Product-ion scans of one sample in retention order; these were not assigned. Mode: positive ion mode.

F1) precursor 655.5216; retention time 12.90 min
134.0276|0.046;174.1261|0.051;191.1793|0.059;308.2626|0.038;309.2820|0.086;317.1570|0.038;346.2672|0.046;348.2489|0.049;527.8228|0.055;545.5268|0.046;555.4312|0.040;573.5170|0.042;619.5434|0.038;636.6378|0.070;652.5867|0.065;653.4396|0.049;653.5075|0.228;655.5296|1.000

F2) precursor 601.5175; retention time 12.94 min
97.0631|0.098;109.1002|0.157;119.0831|0.108;149.1317|0.167;163.1078|0.098;175.1510|0.105;185.1307|0.108;217.0602|0.128;227.9998|0.108;265.2485|0.125;307.2635|0.082;357.3095|0.079;587.4946|0.131;598.3826|0.108;598.4567|0.092;599.4717|0.085;599.6384|0.085;601.5190|1.000

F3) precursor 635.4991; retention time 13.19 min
213.0349|0.033;219.1688|0.051;263.2425|0.037;265.2722|0.037;313.2618|0.042;328.2400|0.081;330.2530|0.120;340.2826|0.033;425.3219|0.037;476.3870|0.042;532.9532|0.052;587.9298|0.040;602.5155|0.060;618.5430|0.052;632.5507|0.051;633.1271|0.066;633.5245|0.114;635.4995|1.000

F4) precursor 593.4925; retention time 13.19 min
82.0609|0.121;95.0839|0.129;108.0858|0.099;161.1328|0.099;183.1381|0.099;280.2692|0.099;337.2752|0.136;527.4583|0.151;527.4883|0.125;528.5149|0.121;545.5016|0.132;573.4392|0.147;573.5189|0.441;574.5303|0.136;590.5067|0.404;591.5022|0.118;591.5364|0.154;593.4895|1.000

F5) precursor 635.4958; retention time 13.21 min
110.0300|0.042;173.1181|0.061;197.1333|0.053;229.0061|0.053;272.2306|0.059;279.7365|0.033;289.1384|0.051;296.2498|0.051;328.2358|0.138;329.2310|0.079;330.2449|0.081;379.1567|0.035;556.5570|0.035;617.5642|0.053;619.5654|0.061;632.5098|0.061;633.5598|0.075;635.5015|1.000

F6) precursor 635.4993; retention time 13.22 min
137.1247|0.068;179.1015|0.088;195.1270|0.071;215.0261|0.056;252.2757|0.065;265.2730|0.065;267.2398|0.093;281.2423|0.059;307.2497|0.082;328.2379|0.071;329.2462|0.099;350.2353|0.062;423.3703|0.062;528.4693|0.059;571.4694|0.071;615.5430|0.062;632.5127|0.076;635.5002|1.000

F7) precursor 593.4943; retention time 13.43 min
152.1491|0.053;179.1210|0.076;183.1374|0.057;189.1588|0.057;256.2336|0.055;263.2357|0.051;266.2527|0.051;373.3531|0.059;527.4868|0.055;527.5104|0.068;546.4373|0.057;555.5140|0.149;573.5242|0.178;574.5178|0.064;590.5192|0.074;591.4003|0.079;591.4672|0.062;593.4881|1.000

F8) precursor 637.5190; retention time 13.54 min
95.0833|0.007;111.1101|0.010;133.1049|0.007;141.1602|0.007;182.9297|0.014;259.1646|0.010;273.0464|0.007;273.1803|0.014;320.6722|0.009;330.2531|0.193;331.2590|0.072;362.2413|0.009;618.5956|0.008;633.2963|0.008;634.5427|0.014;635.4261|0.009;635.5096|0.074;637.5178|1.000

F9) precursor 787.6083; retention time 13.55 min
124.9992|0.023;146.9811|0.052;184.0738|1.000;185.0781|0.067;724.4998|0.021;783.5688|0.086;784.5864|0.059;785.5855|0.027;787.6044|0.152

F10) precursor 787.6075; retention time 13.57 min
98.9861|0.021;124.9999|0.065;146.9814|0.074;184.0736|1.000;185.0788|0.071;578.5135|0.026;600.5016|0.023;783.5812|0.090;784.5686|0.094;785.5971|0.022;787.6082|0.228

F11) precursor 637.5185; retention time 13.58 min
137.0565|0.008;180.1117|0.009;273.1886|0.029;274.1843|0.007;329.2503|0.006;330.2538|0.291;331.2581|0.053;634.5405|0.009;635.4990|0.047;637.5179|1.000

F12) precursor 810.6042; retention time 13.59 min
184.0734|1.000;185.0767|0.052;750.5104|0.023;807.5828|0.034;808.5900|0.211;810.6066|0.390

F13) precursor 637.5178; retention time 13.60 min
110.0326|0.008;159.1184|0.008;180.1087|0.008;219.1348|0.010;259.1662|0.009;273.1829|0.035;325.3294|0.008;329.2505|0.010;330.2546|0.401;331.2573|0.100;332.2613|0.014;339.2268|0.010;635.5025|0.045;637.5178|1.000

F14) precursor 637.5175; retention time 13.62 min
123.0402|0.009;180.1146|0.011;273.1868|0.020;274.1841|0.019;291.1569|0.015;324.2736|0.008;330.2527|0.392;331.2606|0.087;413.2507|0.008;619.5750|0.009;634.4178|0.009;634.5557|0.012;635.5001|0.055;637.5168|1.000

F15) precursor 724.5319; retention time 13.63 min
85.1014|0.117;124.0199|0.117;164.0112|0.175;166.1267|0.117;203.1829|0.164;266.2893|0.230;330.2763|0.128;339.2901|0.146;361.2751|0.861;362.2766|0.328;364.2484|0.117;364.2818|0.168;365.2521|0.124;484.2842|0.255;583.5046|0.135;721.5787|0.328;722.4843|0.139;724.5296|1.000

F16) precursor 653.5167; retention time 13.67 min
95.0846|0.031;159.1205|0.043;250.1467|0.033;282.2364|0.045;282.2728|0.051;332.2334|0.041;344.2308|0.054;346.2447|0.074;347.2546|0.058;437.4013|0.039;445.3894|0.031;617.5256|0.076;620.6090|0.033;638.6025|0.058;639.6289|0.050;650.5319|0.051;651.5025|0.248;653.5148|1.000

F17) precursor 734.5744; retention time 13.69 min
104.1052|0.042;124.9996|0.072;184.0738|1.000;185.0764|0.090;252.9206|0.052;309.3094|0.058;409.7675|0.049;467.3103|0.041;496.3359|0.042;496.8275|0.051;497.3194|0.042;591.5390|0.045;679.4607|0.059;731.1508|0.051;731.5742|0.126;732.5784|0.042;732.6186|0.078;734.5656|0.458

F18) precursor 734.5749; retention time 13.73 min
86.0935|0.046;101.0725|0.096;101.0996|0.049;108.0882|0.063;184.0736|1.000;195.1331|0.044;206.1410|0.049;215.1530|0.041;244.1635|0.046;302.2086|0.042;342.7170|0.042;485.8405|0.047;496.3228|0.057;659.9543|0.044;731.1592|0.049;731.5928|0.111;732.5482|0.070;734.5737|0.472

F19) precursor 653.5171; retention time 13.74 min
93.0689|0.045;116.0759|0.039;123.0450|0.034;243.0216|0.030;252.2620|0.034;254.1492|0.043;282.2848|0.035;307.2638|0.028;309.2732|0.028;343.2283|0.029;346.2453|0.039;348.2570|0.057;519.3146|0.029;621.5947|0.030;634.5355|0.034;651.3827|0.029;651.4877|0.128;653.5115|1.000

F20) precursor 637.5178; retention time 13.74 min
273.1829|0.020;330.2529|0.329;331.2599|0.067;437.1386|0.007;635.4990|0.041;637.5176|1.000

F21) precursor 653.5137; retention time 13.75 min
83.0845|0.022;94.0408|0.029;147.1148|0.027;265.2550|0.029;271.2265|0.023;273.0640|0.026;282.2836|0.039;307.2606|0.026;344.1961|0.025;346.2463|0.081;347.2513|0.035;348.2549|0.031;406.0359|0.031;585.4830|0.028;636.5266|0.026;650.5950|0.039;651.5027|0.110;653.5125|1.000

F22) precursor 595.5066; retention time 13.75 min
133.0987|0.054;137.0978|0.057;145.1029|0.068;208.0134|0.079;264.2387|0.050;440.4153|0.054;523.7188|0.073;528.4737|0.041;529.4562|0.070;574.5148|0.075;575.5190|0.057;576.5526|0.052;580.4413|0.039;584.0300|0.041;589.0128|0.041;592.4830|0.095;593.4966|0.447;595.5079|1.000

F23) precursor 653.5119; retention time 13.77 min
90.0624|0.034;179.1855|0.043;233.1469|0.045;247.1699|0.063;253.8490|0.043;282.2802|0.027;318.3120|0.030;330.2443|0.034;343.2923|0.030;345.2421|0.027;346.2491|0.032;539.1912|0.027;543.4661|0.037;573.5168|0.047;585.4779|0.034;608.4359|0.034;651.4982|0.203;653.5085|1.000

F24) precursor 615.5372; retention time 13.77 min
181.0590|0.057;183.0289|0.053;185.1378|0.061;186.8436|0.092;219.2063|0.050;223.1434|0.070;287.2352|0.055;315.2330|0.101;330.2903|0.068;331.2637|0.059;349.3066|0.077;432.8635|0.075;506.4636|0.079;546.4712|0.061;570.5028|0.112;612.4987|0.184;613.5186|0.272;615.5360|1.000

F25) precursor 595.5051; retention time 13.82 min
133.1023|0.023;193.7770|0.029;249.2220|0.024;298.2673|0.024;327.2780|0.032;329.2415|0.023;340.3297|0.035;429.4182|0.020;493.4768|0.044;546.5536|0.055;574.5107|0.028;576.5360|0.025;577.5167|0.030;591.4973|0.020;592.2791|0.021;593.3293|0.028;593.4913|0.308;595.5072|1.000

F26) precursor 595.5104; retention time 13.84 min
165.1631|0.028;173.1184|0.030;223.1256|0.020;264.2388|0.033;264.2656|0.057;337.2797|0.046;359.2953|0.039;452.4077|0.041;498.5023|0.041;574.5092|0.025;578.5417|0.030;579.5643|0.024;592.3616|0.027;592.4990|0.055;593.2595|0.024;593.4960|0.195;593.9493|0.035;595.5084|1.000

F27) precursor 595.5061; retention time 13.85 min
264.2631|0.021;278.2628|0.024;281.2835|0.040;285.0239|0.032;308.2732|0.041;309.3286|0.024;313.2092|0.022;327.3372|0.041;329.2392|0.030;520.8893|0.027;541.3961|0.032;550.3663|0.015;574.5195|0.069;575.5364|0.035;592.4892|0.035;593.4885|0.198;593.6034|0.019;595.5102|1.000

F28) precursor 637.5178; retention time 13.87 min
135.1237|0.005;180.1160|0.015;273.1867|0.013;274.1909|0.013;330.2530|0.251;331.2571|0.068;332.2570|0.008;634.4489|0.007;635.5054|0.007;637.5175|1.000

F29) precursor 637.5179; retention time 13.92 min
273.1822|0.015;330.2546|0.212;331.2549|0.043;332.2595|0.007;635.4915|0.015;637.5189|1.000

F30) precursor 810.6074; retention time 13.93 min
146.9804|0.029;184.0728|1.000;185.0768|0.067;603.5388|0.036;604.5431|0.024;625.5206|0.080;628.5305|0.038;749.5222|0.052;750.5172|0.028;782.5725|0.037;806.5768|0.030;807.5886|0.045;808.4874|0.022;808.5857|0.350;810.6042|0.604

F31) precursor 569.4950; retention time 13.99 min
165.1648|0.052;173.0837|0.073;185.1501|0.099;191.1798|0.070;299.3034|0.108;306.2522|0.061;321.2741|0.070;376.3565|0.102;502.4736|0.044;531.5051|0.052;548.4940|0.038;549.5196|0.041;555.5017|0.052;566.5291|0.085;567.4712|0.052;567.5177|0.064;567.6460|0.082;569.4882|1.000

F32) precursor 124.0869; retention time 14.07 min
84.0551|0.064;124.0855|1.000

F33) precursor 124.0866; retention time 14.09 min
83.0624|0.084;124.0868|1.000

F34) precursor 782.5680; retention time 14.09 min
146.9825|0.368;184.0718|0.830;185.0847|0.083;291.2254|0.036;383.2691|0.035;577.5182|0.084;578.5239|0.046;579.8112|0.041;599.4485|0.033;599.4991|0.290;600.5071|0.043;641.5540|0.034;668.5246|0.036;723.5034|0.199;724.4913|0.134;779.1636|0.032;779.6762|0.039;782.5716|1.000

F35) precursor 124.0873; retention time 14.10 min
123.0946|0.047;123.9629|0.035;124.0408|0.103;124.0638|0.056;124.0856|1.000

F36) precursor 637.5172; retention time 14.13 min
273.1851|0.011;329.2440|0.005;330.2521|0.145;331.2572|0.025;635.5049|0.013;637.5172|1.000

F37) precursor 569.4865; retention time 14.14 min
150.0400|0.057;163.1478|0.057;184.9824|0.053;299.2872|0.036;525.5047|0.077;549.5189|0.051;551.4777|0.028;554.8607|0.051;566.5218|0.032;566.6152|0.053;567.4776|0.069;567.5514|0.057;569.4933|1.000

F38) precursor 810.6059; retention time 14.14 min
146.9839|0.142;181.1009|0.035;184.0739|1.000;185.0732|0.124;186.0763|0.034;376.2994|0.053;522.0345|0.047;603.5320|0.059;625.5295|0.099;626.5097|0.042;627.5386|0.040;749.5162|0.100;750.4815|0.053;782.5787|0.061;807.5664|0.065;808.4460|0.036;808.5775|0.479;810.6023|0.301

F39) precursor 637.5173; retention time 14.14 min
273.1851|0.009;330.2527|0.189;331.2548|0.025;332.2660|0.006;612.1342|0.006;635.4996|0.009;637.5170|1.000

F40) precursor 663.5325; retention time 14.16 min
145.9867|0.084;214.1365|0.088;330.2181|0.076;330.2496|0.181;331.2544|0.122;356.2344|0.143;495.5612|0.088;496.3195|0.160;525.3506|0.134;603.7785|0.097;642.3306|0.067;643.5794|0.076;646.9255|0.071;651.5512|0.122;660.5530|0.244;661.4519|0.193;661.5330|0.626;663.5325|1.000

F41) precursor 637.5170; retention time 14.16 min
180.1089|0.008;273.1827|0.021;274.1880|0.006;282.2519|0.006;330.1902|0.005;330.2547|0.254;331.2612|0.036;332.2656|0.011;569.4893|0.008;634.4869|0.007;635.5162|0.010;635.9728|0.005;637.5174|1.000

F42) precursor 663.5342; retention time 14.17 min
191.0459|0.074;213.0402|0.060;278.2538|0.060;300.2606|0.055;327.2317|0.055;330.2551|0.096;356.2736|0.122;357.2826|0.055;358.2605|0.048;375.2882|0.053;447.2909|0.069;462.4260|0.055;659.5340|0.124;660.5517|0.153;661.3792|0.050;661.5430|0.325;661.5778|0.225;663.5292|1.000

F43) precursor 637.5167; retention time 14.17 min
203.1741|0.006;273.1848|0.015;274.1900|0.008;286.2436|0.007;328.2391|0.008;330.2533|0.251;331.2561|0.042;332.2603|0.009;412.8858|0.005;634.4003|0.006;634.4872|0.012;635.5071|0.017;637.5172|1.000

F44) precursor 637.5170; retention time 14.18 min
330.2547|0.124;331.2578|0.039;635.5240|0.007;637.5170|1.000

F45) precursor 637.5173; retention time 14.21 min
273.1822|0.006;278.9844|0.006;309.2736|0.006;328.2343|0.008;330.2533|0.146;331.2549|0.033;635.4747|0.008;635.5143|0.012;637.5173|1.000

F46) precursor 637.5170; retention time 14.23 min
233.1544|0.005;273.1912|0.015;291.1571|0.007;330.2558|0.161;331.2216|0.007;331.2531|0.046;332.2516|0.006;424.9756|0.005;635.2888|0.006;637.5165|1.000

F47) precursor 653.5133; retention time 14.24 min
179.1053|0.040;181.1249|0.030;189.1151|0.028;193.1185|0.049;199.0068|0.039;270.2556|0.024;289.1789|0.043;303.2346|0.024;306.0807|0.020;347.2587|0.024;553.4252|0.037;554.4338|0.019;578.1290|0.021;640.0015|0.025;650.4017|0.019;651.4287|0.023;651.5316|0.030;653.5102|1.000

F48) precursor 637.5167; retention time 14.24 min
79.0545|0.006;273.1877|0.007;330.2094|0.006;330.2533|0.139;331.2603|0.042;362.2435|0.011;635.4910|0.006;635.5320|0.008;637.5183|1.000

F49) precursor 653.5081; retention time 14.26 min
119.0890|0.037;179.1073|0.050;203.1763|0.043;219.1380|0.029;220.1227|0.033;235.1303|0.033;270.2829|0.033;275.1223|0.034;275.1631|0.096;280.1810|0.047;318.2551|0.029;344.1790|0.034;344.2687|0.032;345.6998|0.033;508.6668|0.028;604.5392|0.042;651.5305|0.030;653.5118|1.000

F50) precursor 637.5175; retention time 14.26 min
123.0418|0.006;139.0670|0.007;180.1113|0.006;261.0377|0.005;261.1736|0.006;273.1817|0.013;308.2789|0.008;330.2518|0.191;331.2562|0.056;339.2835|0.005;362.2452|0.005;456.9200|0.008;515.3279|0.011;520.9432|0.008;625.7466|0.007;637.5162|1.000

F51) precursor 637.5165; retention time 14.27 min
91.0531|0.007;260.0741|0.008;262.2427|0.008;273.1809|0.009;328.0711|0.006;328.2336|0.007;330.2537|0.126;330.8210|0.006;331.2567|0.034;402.0588|0.009;581.2809|0.005;622.3100|0.006;635.4293|0.007;635.5106|0.010;637.5177|1.000

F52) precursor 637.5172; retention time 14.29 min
131.0809|0.005;138.0677|0.006;181.1178|0.005;273.1862|0.006;295.2107|0.010;330.2534|0.134;331.2540|0.030;332.2652|0.009;370.2792|0.005;458.3062|0.005;515.9589|0.006;628.9608|0.005;634.5269|0.007;635.5076|0.020;637.5176|1.000

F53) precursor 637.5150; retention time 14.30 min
273.1840|0.009;286.8665|0.006;330.2531|0.128;331.2557|0.036;332.2681|0.006;634.4382|0.007;635.4592|0.009;635.5411|0.006;637.5175|1.000

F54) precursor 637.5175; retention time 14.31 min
110.0370|0.007;167.1337|0.006;180.1107|0.007;181.0560|0.007;212.1280|0.006;241.1193|0.006;273.2256|0.007;330.2542|0.170;331.2495|0.030;332.2599|0.014;340.3011|0.008;434.2967|0.006;440.2826|0.007;523.4995|0.007;617.5425|0.011;635.4435|0.009;635.5830|0.006;637.5165|1.000

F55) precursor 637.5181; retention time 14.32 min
111.1146|0.010;171.1493|0.008;180.1227|0.012;201.1429|0.007;273.1773|0.011;287.1926|0.008;328.2513|0.008;328.8178|0.012;329.2308|0.009;330.2520|0.106;331.2594|0.041;332.2531|0.017;375.1778|0.008;411.3125|0.008;633.0878|0.007;635.4111|0.013;635.4614|0.008;637.5167|1.000

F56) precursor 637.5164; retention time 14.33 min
110.0338|0.009;187.1493|0.006;214.9933|0.007;228.0634|0.008;233.1485|0.006;267.2691|0.008;273.1785|0.006;287.1793|0.009;328.2298|0.007;330.2541|0.116;331.2532|0.037;332.2613|0.014;340.2168|0.006;488.3680|0.010;573.5206|0.007;634.4926|0.007;634.5356|0.008;637.5171|1.000

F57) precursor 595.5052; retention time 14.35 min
264.2691|0.056;282.2722|0.022;330.2529|0.019;547.5101|0.023;574.5259|0.022;576.5626|0.054;578.5754|0.013;592.4742|0.023;595.5042|1.000

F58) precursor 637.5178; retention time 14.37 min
115.0660|0.012;237.1824|0.009;241.1142|0.007;261.2624|0.006;300.3011|0.006;307.2651|0.006;330.2525|0.186;331.2558|0.051;332.2357|0.006;332.2636|0.009;373.7433|0.012;383.6906|0.006;613.4308|0.012;621.5455|0.008;635.1033|0.006;635.3993|0.005;637.5153|1.000

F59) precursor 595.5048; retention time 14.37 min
106.0058|0.034;108.0867|0.042;236.2387|0.046;264.2742|0.099;265.2524|0.028;317.2851|0.020;416.9972|0.023;491.4857|0.014;574.5368|0.023;575.5568|0.034;576.5744|0.107;577.5289|0.030;578.5039|0.020;593.4906|0.041;595.5072|1.000

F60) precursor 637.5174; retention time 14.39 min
83.0850|0.010;95.0847|0.008;97.0667|0.010;173.0263|0.006;247.2452|0.007;273.1831|0.008;316.2330|0.008;328.2375|0.007;330.2527|0.133;331.2623|0.021;500.8640|0.007;506.3596|0.007;517.8789|0.007;526.1321|0.006;634.1351|0.007;634.4180|0.007;634.4451|0.010;637.5153|1.000

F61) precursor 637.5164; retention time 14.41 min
157.1010|0.006;223.1612|0.006;274.1877|0.006;330.2535|0.126;331.2638|0.019;339.2893|0.017;357.1889|0.006;362.2471|0.005;440.3078|0.006;450.6970|0.007;452.3486|0.009;496.2539|0.005;504.8711|0.006;506.2199|0.006;556.3832|0.010;570.0470|0.005;635.5037|0.009;637.5150|1.000

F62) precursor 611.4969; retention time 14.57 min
223.1317|0.082;233.2319|0.068;282.3174|0.065;313.2834|0.085;329.1062|0.047;329.2408|0.224;331.2637|0.065;356.2224|0.041;453.2337|0.056;520.5767|0.041;569.5125|0.062;569.5358|0.068;605.7410|0.062;608.6754|0.076;609.4832|0.062;609.5240|0.050;611.5002|1.000

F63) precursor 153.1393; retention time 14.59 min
124.0922|0.049;153.1378|1.000

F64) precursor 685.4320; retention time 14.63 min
87.0410|0.029;208.1275|0.033;308.2578|0.040;313.1942|0.029;617.3120|0.031;617.5084|0.230;618.5084|0.131;619.5089|0.057;641.4311|0.032;642.4286|0.028;643.4035|0.034;655.1085|0.057;666.7818|0.033;675.9070|0.033;681.5411|0.047;682.5447|0.101;683.5620|0.125;685.4373|1.000

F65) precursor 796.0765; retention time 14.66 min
146.9830|0.523;184.0733|0.672;185.0775|0.121;599.5057|0.181;625.5017|0.189;626.5071|0.088;723.4871|0.133;724.4981|0.118;734.5289|0.122;749.5067|0.129;750.4955|0.110;756.5600|0.088;760.5826|0.150;782.5714|1.000;783.5680|0.347;792.5690|0.308;793.5039|0.104;793.5764|0.313

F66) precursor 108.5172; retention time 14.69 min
95.9965|0.286;96.0095|0.298;97.0095|0.357;97.9522|0.322;98.0126|1.000

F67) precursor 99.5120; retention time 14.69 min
74.9379|0.026;76.0678|0.022;78.9986|0.103;88.0038|0.366;89.0008|0.022;90.9458|0.023;93.0003|0.036;96.0100|0.028;97.0088|1.000;98.0062|0.169

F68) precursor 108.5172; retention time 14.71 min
87.0036|0.901;88.0060|0.727;93.0058|0.220;95.0110|0.235;96.0086|1.000;97.0105|0.682;98.0129|0.773;99.9475|0.144;106.0221|0.409

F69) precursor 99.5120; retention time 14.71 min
74.9375|0.053;78.9990|0.101;79.9996|0.023;87.0034|0.126;88.0042|0.337;88.9995|0.082;96.0082|0.049;97.0094|1.000;98.0072|0.144

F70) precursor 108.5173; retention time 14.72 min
77.9983|0.113;80.9404|0.029;82.0376|0.051;82.9977|0.071;86.0074|0.062;87.0038|1.000;87.1140|0.036;88.0034|0.132;89.0121|0.047;95.0110|0.134;96.0090|0.629;97.0105|0.152;98.0132|0.365;98.9400|0.041;105.0146|0.032;106.0160|0.078

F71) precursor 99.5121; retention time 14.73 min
77.9962|0.068;78.9978|0.126;79.9974|0.043;82.9951|0.055;87.0040|0.416;87.1069|0.034;88.0050|0.367;89.0021|0.068;90.9474|0.055;91.9470|0.030;92.9465|0.034;94.9557|0.051;96.0093|0.888;97.0092|1.000;98.0064|0.151

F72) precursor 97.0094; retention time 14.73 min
77.0006|0.293;79.9959|0.374;86.0053|0.687;87.0034|1.000

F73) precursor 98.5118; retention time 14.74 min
77.9974|0.053;82.9977|0.021;86.0061|0.098;87.0039|0.942;88.0054|0.079;88.9536|0.031;90.9479|0.106;95.0124|0.121;96.0091|1.000;97.0102|0.136

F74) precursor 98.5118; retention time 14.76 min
77.9991|0.173;82.9967|0.021;86.0061|0.135;87.0038|1.000;90.9462|0.092;95.0109|0.108;95.9835|0.031;96.0091|0.952;97.0091|0.077

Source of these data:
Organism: Mus musculus
MS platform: maXis
Preparation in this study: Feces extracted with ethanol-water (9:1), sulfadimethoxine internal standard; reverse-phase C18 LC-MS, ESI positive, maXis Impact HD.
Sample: health: HCC; material: feces; treatment: high-fat diet; time: 11 months; method: reverse phase C18, ESI positive, maXis Impact HD; extract: ethanol-water (9:1); antibiotics: none; strain: C57Bl/6
Study: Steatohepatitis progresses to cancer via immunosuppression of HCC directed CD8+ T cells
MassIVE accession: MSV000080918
